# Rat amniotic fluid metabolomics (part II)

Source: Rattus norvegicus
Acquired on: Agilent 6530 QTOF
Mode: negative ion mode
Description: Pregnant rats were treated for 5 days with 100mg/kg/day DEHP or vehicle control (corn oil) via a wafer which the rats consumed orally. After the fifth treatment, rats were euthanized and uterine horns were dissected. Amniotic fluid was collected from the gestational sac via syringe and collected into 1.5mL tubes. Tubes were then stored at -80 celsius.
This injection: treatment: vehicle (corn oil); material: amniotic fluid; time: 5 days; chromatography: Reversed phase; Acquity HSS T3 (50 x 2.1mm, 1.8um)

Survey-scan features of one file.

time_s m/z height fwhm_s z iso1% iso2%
210 71.051 8.8e2 4 - - -
210 331.023 1.4e3 10 - - -
211 253.118 1.1e3 3 - - -
211 392.997 8.6e2 10 - - -
211 403.024 1.3e3 9 - - -
212 254.079 3.2e3 7 - - -
212 323.020 2.0e3 9 - - -
212 398.168 8.5e2 7 - - -
213 145.051 2.3e3 5 - - -
213 329.028 1.2e3 10 - - -
213 551.089 9.4e2 5 - - -
213 841.305 9.4e2 4 - - -
213 303.066 9.3e2 4 - - -
213 491.118 3.6e3 6 1 29 102
213 489.109 2.8e3 7 1 29 -
213 483.091 1.6e3 7 1 29 56
213 649.209 1.2e3 5 1 51 -
213 559.109 1.1e3 8 - - -
213 717.182 9.9e2 5 1 50 -
213 879.270 9.6e2 5 1 57 74
213 709.162 9.0e2 6 1 60 84
213 843.297 8.9e2 4 1 75 54
213 251.077 8.5e2 7 - - -
213 99.045 8.3e2 14 - - -
214 499.135 3.0e3 7 1 32 40
214 651.205 2.6e3 5 1 38 63
214 655.221 1.9e3 5 1 46 -
214 135.030 1.4e3 10 - - -
214 405.223 1.4e3 5 1 31 -
214 256.076 1.3e3 7 - - -
214 870.258 1.0e3 4 1 51 91
214 717.188 8.1e2 6 1 61 -
214 657.221 3.0e3 5 1 43 71
214 412.163 2.2e3 5 1 21 -
214 497.139 2.2e3 7 1 43 -
214 325.014 2.0e3 9 - - -
214 487.111 1.8e3 7 1 41 -
214 207.072 1.7e3 4 1 24 -
214 495.114 1.6e3 6 - - -
214 249.084 1.2e3 8 - - -
214 719.190 1.1e3 5 1 55 69
214 144.065 1.1e3 5 - - -
214 877.274 9.8e2 5 - - -
214 221.092 9.6e2 5 - - -
215 481.096 9.2e2 7 - - -
215 339.057 3.4e3 9 - - -
215 341.052 2.5e3 9 - - -
215 260.068 9.2e2 5 - - -
216 89.025 2.2e3 16 - - -
216 239.009 1.8e3 5 - - -
216 315.093 8.4e2 10 - - -
217 401.027 1.9e3 10 - - -
217 217.030 8.9e2 8 - - -
218 310.115 1.2e3 5 - - -
218 179.055 1.2e3 31 - - -
218 130.964 8.8e2 9 - - -
218 146.982 2.0e3 9 - - -
218 157.011 1.8e3 14 - - -
219 232.917 1.2e3 7 - - -
221 283.263 9.1e2 73 - - -
222 146.938 9.3e2 56 - - -
224 956.973 8.7e2 50 - - -
225 104.954 8.9e2 39 - - -
227 248.961 2.0e3 24 - - -
227 190.928 1.2e3 65 - - -
227 239.009 1.1e3 6 - - -
228 249.037 2.4e3 5 - - -
228 203.079 1.1e3 4 - - -
229 190.926 9.2e2 4 - - -
230 422.114 1.2e3 4 - - -
231 473.193 3.2e3 3 1 27 34
231 437.216 1.9e3 3 - - -
231 286.092 1.7e3 4 - - -
231 308.137 1.5e3 6 - - -
231 255.232 9.5e2 18 - - -
231 238.930 9.3e2 28 - - -
231 318.002 1.4e3 5 - - -
231 332.096 1.2e3 5 - - -
233 130.086 8.1e2 23 - - -
234 235.925 1.0e3 42 - - -
235 178.976 1.7e3 53 - - -
236 102.957 2.6e3 63 - - -
237 130.963 1.2e3 30 - - -
238 197.024 1.7e3 19 - - -
238 181.048 1.0e3 10 - - -
239 248.960 1.8e3 16 - - -
240 203.002 2.6e3 9 - - -
240 304.914 1.4e3 40 - - -
240 322.140 8.5e2 17 - - -
242 137.024 1.7e3 11 - - -
242 308.078 1.4e3 8 - - -
242 259.074 1.2e3 5 - - -
242 196.060 9.8e2 4 - - -
243 259.125 1.1e3 5 - - -
243 190.054 2.0e3 11 - - -
244 217.030 8.3e2 13 - - -
246 92.928 8.8e2 17 - - -
246 378.918 8.7e2 22 - - -
247 146.982 1.2e3 25 - - -
247 170.942 8.3e2 8 - - -
248 284.125 3.4e3 10 1 14 -
248 175.959 1.1e3 30 - - -
249 310.930 1.7e3 38 - - -
250 166.925 1.6e3 64 - - -
250 215.031 1.4e3 21 - - -
251 232.916 1.4e3 39 - - -
252 222.077 2.7e3 5 1 18 -
252 158.082 2.0e3 8 - - -
253 255.232 9.7e2 16 - - -
253 256.954 8.2e2 9 - - -
256 203.083 1.4e3 6 - - -
256 218.104 1.7e3 5 - - -
257 189.012 2.6e3 7 - - -
257 254.082 1.2e3 2 - - -
257 265.030 3.2e3 9 1 14 -
258 241.069 2.3e3 8 - - -
258 248.979 1.9e3 6 - - -
258 333.023 1.0e3 6 - - -
258 327.001 2.4e3 10 1 19 -
258 316.969 1.2e3 3 - - -
258 349.089 1.1e3 5 - - -
258 160.842 9.7e2 8 - - -
258 145.930 8.2e2 31 - - -
259 343.073 1.5e3 5 - - -
259 255.000 1.1e3 10 - - -
259 162.838 9.3e2 8 - - -
260 316.964 8.3e2 6 - - -
261 310.935 1.1e3 2 - - -
261 333.018 9.3e2 6 - - -
261 181.015 1.3e3 3 - - -
262 145.043 3.0e3 5 - - -
262 256.959 8.5e2 4 - - -
264 207.931 1.5e3 36 - - -
265 191.021 9.2e2 3 - - -
267 342.088 3.2e3 4 - - -
267 343.085 1.1e3 5 - - -
268 334.056 2.9e3 4 - - -
272 215.033 1.1e3 11 - - -
274 281.110 2.6e3 14 - - -
275 203.002 2.2e3 7 - - -
275 207.048 1.1e3 5 - - -
276 248.962 1.5e3 10 - - -
276 372.095 9.4e2 11 - - -
277 130.962 9.6e2 8 - - -
277 982.988 3.4e3 2 - - -
277 138.056 8.8e2 9 - - -
280 256.954 8.3e2 11 - - -
281 241.069 2.1e3 14 - - -
281 316.973 1.3e3 7 - - -
281 260.017 9.8e2 7 - - -
281 254.929 9.7e2 5 - - -
282 327.001 3.3e3 13 - - -
282 248.985 2.7e3 6 - - -
282 433.146 1.9e3 5 - - -
282 225.047 1.6e3 6 - - -
282 333.030 1.5e3 5 - - -
282 162.838 1.5e3 5 - - -
282 255.001 1.5e3 8 - - -
282 245.011 1.3e3 7 - - -
282 401.025 1.2e3 8 - - -
282 427.129 1.2e3 5 - - -
282 495.113 9.9e2 5 - - -
282 479.046 8.3e2 8 - - -
282 309.117 8.1e2 8 - - -
282 339.058 1.7e3 6 - - -
282 160.842 1.3e3 11 - - -
282 417.074 1.1e3 6 - - -
283 349.089 2.8e3 6 1 20 -
283 411.058 2.0e3 6 - - -
283 85.066 1.3e3 6 - - -
283 394.990 1.3e3 11 - - -
283 263.032 9.4e2 4 - - -
283 283.264 8.9e2 52 - - -
283 136.863 8.7e2 51 - - -
284 330.096 1.9e3 7 - - -
286 333.021 9.8e2 8 - - -
286 246.039 2.1e3 8 - - -
287 215.033 1.2e3 36 - - -
287 236.008 8.9e2 5 - - -
289 214.029 1.0e3 4 - - -
289 316.968 1.0e3 4 - - -
289 200.021 9.4e2 6 - - -
291 316.963 8.2e2 3 - - -
291 188.034 1.8e3 10 - - -
293 130.962 1.0e3 6 - - -
293 178.978 1.4e3 6 - - -
295 121.029 2.1e3 5 - - -
296 310.929 1.6e3 5 - - -
298 300.106 1.4e3 8 - - -
300 303.106 1.2e3 5 - - -
300 104.954 8.5e2 4 - - -
300 178.975 1.6e3 18 - - -
300 207.051 1.2e3 29 - - -
301 137.023 1.3e3 6 - - -
301 130.963 1.2e3 26 - - -
301 315.096 1.9e3 12 - - -
302 248.962 1.9e3 23 - - -
303 363.072 1.4e3 8 1 34 57
304 157.012 1.4e3 31 - - -
304 300.902 9.7e2 20 - - -
305 232.916 1.7e3 27 - - -
305 113.989 9.4e2 14 - - -
307 197.031 1.0e3 4 - - -
308 146.981 1.0e3 24 - - -
308 257.071 8.3e2 4 - - -
310 230.956 8.2e2 22 - - -
311 263.102 1.1e3 8 - - -
311 235.926 1.1e3 15 - - -
313 261.103 3.3e3 4 1 19 -
313 275.106 1.1e3 4 - - -
315 207.048 1.1e3 5 - - -
315 222.013 8.5e2 4 - - -
316 267.998 9.1e2 6 - - -
316 359.035 1.8e3 6 1 21 -
317 256.965 2.5e3 8 - - -
317 427.024 9.1e2 5 - - -
317 324.953 8.3e2 7 - - -
318 273.012 2.8e3 8 - - -
318 334.983 2.7e3 8 1 18 -
318 249.050 2.3e3 9 - - -
318 402.969 1.1e3 6 - - -
318 299.082 9.9e2 5 - - -
318 340.999 8.5e2 8 - - -
319 195.998 1.0e3 10 - - -
319 347.112 8.3e2 8 - - -
320 347.116 9.6e2 8 - - -
322 378.917 8.2e2 14 - - -
322 254.994 9.7e2 6 - - -
323 235.928 8.7e2 4 - - -
323 368.892 8.2e2 4 - - -
325 242.012 1.7e3 5 - - -
327 146.024 8.9e2 14 - - -
327 238.931 8.4e2 22 - - -
329 199.057 1.7e3 7 - - -
329 304.912 1.4e3 25 - - -
329 152.979 8.1e2 33 - - -
329 178.975 1.6e3 34 - - -
329 191.020 1.1e3 24 - - -
330 363.145 8.7e2 7 - - -
330 280.965 1.5e3 8 - - -
330 270.940 8.6e2 7 - - -
331 232.916 1.8e3 51 - - -
332 197.024 1.1e3 13 - - -
332 130.086 8.6e2 26 - - -
333 255.233 1.2e3 62 - - -
335 310.931 2.1e3 58 - - -
336 260.054 1.3e3 6 - - -
336 300.902 1.0e3 46 - - -
338 151.040 1.7e3 6 - - -
338 479.115 1.4e3 7 - - -
339 197.025 1.3e3 22 - - -
340 957.970 1.8e3 9 - - -
340 368.887 8.2e2 4 - - -
342 304.913 1.6e3 21 - - -
343 159.067 1.3e3 6 - - -
343 215.032 1.0e3 34 - - -
343 159.064 1.2e3 6 - - -
344 363.110 8.2e2 5 - - -
345 188.093 2.7e3 9 - - -
345 256.955 9.4e2 32 - - -
346 378.919 9.3e2 12 - - -
346 207.931 1.2e3 38 - - -
347 332.125 1.4e3 10 - - -
351 191.020 8.8e2 7 - - -
354 305.079 1.0e3 3 - - -
354 146.938 8.4e2 24 - - -
355 235.925 1.2e3 21 - - -
355 116.928 8.5e2 27 - - -
356 378.917 1.0e3 8 - - -
356 336.072 9.0e2 9 - - -
357 130.963 1.2e3 43 - - -
357 170.943 8.4e2 55 - - -
360 234.912 8.7e2 9 - - -
362 197.024 1.2e3 18 - - -
363 316.948 8.1e2 5 - - -
364 283.264 9.5e2 59 - - -
365 248.961 2.0e3 115 - - -
365 191.022 1.3e3 17 - - -
366 391.176 1.2e3 4 - - -
366 401.202 9.9e2 5 - - -
367 199.058 3.1e3 8 - - -
368 189.029 1.6e3 9 - - -
370 215.035 9.0e2 3 - - -
370 232.918 1.5e3 5 - - -
373 190.928 1.2e3 92 - - -
374 215.032 1.3e3 27 - - -
376 207.052 1.0e3 5 - - -
376 161.048 1.2e3 6 - - -
376 279.060 1.2e3 5 - - -
376 430.983 1.2e3 6 - - -
377 158.083 9.5e2 8 - - -
377 168.988 9.0e2 7 - - -
377 432.980 1.7e3 4 - - -
378 231.077 1.2e3 3 - - -
379 189.030 1.4e3 9 - - -
380 399.103 8.4e2 3 - - -
380 199.058 3.6e3 8 - - -
381 429.116 2.0e3 7 1 26 -
381 397.106 1.4e3 7 1 30 -
381 300.902 1.2e3 38 - - -
382 207.056 1.1e3 4 - - -
383 146.981 8.3e2 55 - - -
384 230.957 8.1e2 5 - - -
384 235.926 1.2e3 43 - - -
385 283.264 8.5e2 20 - - -
387 190.050 9.5e2 7 - - -
387 317.076 1.4e3 8 - - -
388 197.024 1.3e3 17 - - -
390 134.865 2.3e3 293 - - -
390 232.915 1.5e3 25 - - -
391 207.051 1.1e3 23 - - -
392 338.089 1.5e3 7 - - -
393 189.043 8.2e2 4 - - -
395 239.145 1.1e3 6 - - -
396 381.111 3.2e3 7 1 22 39
396 475.093 1.3e3 7 - - -
396 403.094 2.3e3 6 - - -
397 481.109 1.5e3 8 - - -
397 283.265 9.0e2 28 - - -
398 136.863 1.1e3 35 - - -
399 241.118 1.6e3 6 - - -
400 256.955 1.0e3 38 - - -
401 197.025 1.1e3 7 - - -
402 273.092 1.3e3 6 - - -
404 92.928 9.8e2 10 - - -
407 172.098 2.4e3 6 - - -
407 129.057 9.4e2 10 - - -
410 238.931 9.0e2 47 - - -
410 180.973 3.3e3 224 - - -
410 175.052 1.9e3 5 - - -
411 197.023 1.2e3 42 - - -
411 191.023 9.2e2 17 - - -
414 235.925 8.8e2 4 - - -
416 230.954 8.3e2 11 - - -
416 130.963 1.4e3 47 - - -
418 232.915 1.8e3 48 - - -
418 179.055 9.5e2 21 - - -
418 235.923 9.6e2 3 - - -
418 268.066 9.1e2 12 - - -
418 199.019 8.4e2 9 - - -
420 138.019 1.5e3 5 - - -
420 223.014 8.4e2 9 - - -
423 158.979 8.6e2 20 - - -
424 211.060 3.3e3 6 - - -
424 233.042 2.9e3 8 - - -
426 104.954 1.1e3 93 - - -
429 372.900 8.9e2 15 - - -
430 240.084 8.6e2 6 - - -
431 175.959 9.9e2 53 - - -
433 255.233 8.4e2 49 - - -
433 178.975 1.7e3 106 - - -
434 207.050 9.5e2 24 - - -
434 238.931 8.9e2 13 - - -
435 230.955 9.2e2 35 - - -
435 170.943 9.2e2 22 - - -
438 130.965 1.1e3 8 - - -
438 234.913 8.9e2 5 - - -
439 248.961 2.0e3 82 - - -
441 363.142 1.0e3 3 - - -
442 300.905 8.8e2 4 - - -
443 204.066 2.8e3 7 - - -
443 457.115 1.2e3 5 - - -
443 429.088 1.6e3 7 1 31 -
443 497.073 1.0e3 5 - - -
443 425.076 8.2e2 6 - - -
444 435.103 1.8e3 5 - - -
444 403.093 1.9e3 5 1 30 38
444 130.961 1.3e3 8 - - -
444 275.105 8.4e2 5 - - -
446 233.020 1.5e3 8 - - -
446 222.990 9.7e2 6 - - -
447 233.022 1.2e3 8 - - -
449 146.937 8.5e2 19 - - -
452 207.931 1.5e3 133 - - -
452 113.081 8.3e2 88 - - -
453 207.051 1.0e3 6 - - -
456 569.183 1.3e3 5 - - -
456 559.156 2.9e3 4 1 23 30
458 181.012 1.2e3 4 - - -
458 144.045 1.1e3 5 - - -
459 956.976 8.1e2 48 - - -
460 316.947 8.9e2 48 - - -
460 384.250 8.3e2 8 - - -
461 274.071 1.1e3 5 - - -
461 145.931 8.4e2 24 - - -
464 230.954 8.5e2 10 - - -
466 232.915 1.8e3 49 - - -
466 161.049 1.2e3 5 - - -
467 130.962 1.4e3 28 - - -
468 166.924 1.8e3 190 - - -
469 310.931 2.2e3 135 - - -
469 304.914 1.9e3 119 - - -
469 300.902 1.1e3 50 - - -
470 230.955 8.1e2 5 - - -
470 238.931 9.6e2 46 - - -
470 294.884 9.1e2 5 - - -
471 232.917 1.6e3 4 - - -
472 207.050 1.1e3 8 - - -
473 196.024 9.5e2 6 - - -
474 136.863 8.5e2 36 - - -
